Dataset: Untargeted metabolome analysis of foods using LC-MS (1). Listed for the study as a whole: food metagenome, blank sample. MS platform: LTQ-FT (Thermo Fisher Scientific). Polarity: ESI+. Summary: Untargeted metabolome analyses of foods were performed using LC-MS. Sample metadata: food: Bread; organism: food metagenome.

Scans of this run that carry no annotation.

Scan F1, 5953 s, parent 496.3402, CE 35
{183.9680, 1000}, {185.0222, 144}, {478.4112, 532}, {479.3831, 742}

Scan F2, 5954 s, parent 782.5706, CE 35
{262.2044, 1000}, {263.2160, 314}, {410.0148, 55}, {469.4869, 82}, {470.6534, 173}, {526.7427, 384}, {641.5618, 301}, {764.5992, 267}

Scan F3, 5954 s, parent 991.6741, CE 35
{419.7889, 20}, {478.4578, 352}, {479.5268, 109}, {496.2807, 1000}, {497.3806, 298}, {510.4890, 60}, {621.3071, 25}, {679.2772, 118}, {680.3412, 65}, {933.4701, 23}

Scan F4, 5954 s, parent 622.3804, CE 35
{569.4324, 302}, {587.2575, 1000}

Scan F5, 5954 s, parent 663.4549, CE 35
{495.3137, 55}, {551.3687, 521}, {606.8364, 64}, {607.4390, 1000}

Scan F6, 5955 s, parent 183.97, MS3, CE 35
{60.0053, 98}, {85.9277, 1000}, {124.9514, 292}, {166.0052, 70}

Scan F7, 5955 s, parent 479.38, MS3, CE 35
{180.8986, 40}, {182.0643, 36}, {283.2545, 25}, {419.7959, 759}, {420.4689, 1000}

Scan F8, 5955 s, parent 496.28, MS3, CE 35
{184.0405, 743}, {478.6177, 1000}

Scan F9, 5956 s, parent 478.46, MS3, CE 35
{162.9390, 101}, {165.8767, 85}, {269.9613, 45}, {283.4268, 62}, {419.3043, 1000}, {420.3720, 242}

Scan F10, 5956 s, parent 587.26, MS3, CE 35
{175.0838, 45}, {231.1187, 21}, {257.3615, 29}, {275.1653, 40}, {313.4174, 171}, {331.1302, 123}, {413.3708, 1000}, {469.3889, 117}, {569.4578, 489}

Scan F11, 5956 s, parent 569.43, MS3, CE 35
{228.9035, 377}, {257.0525, 244}, {269.1088, 29}, {275.2037, 145}, {283.1047, 46}, {285.1722, 35}, {295.2965, 32}, {313.2747, 415}, {331.1537, 152}, {367.5489, 52}, {413.3864, 951}, {441.5448, 22}, {451.5324, 78}, {467.4169, 39}, {469.3056, 595}, {541.3404, 1000}, {551.6076, 154}

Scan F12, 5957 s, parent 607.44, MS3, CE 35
{495.3245, 285}, {551.3777, 1000}
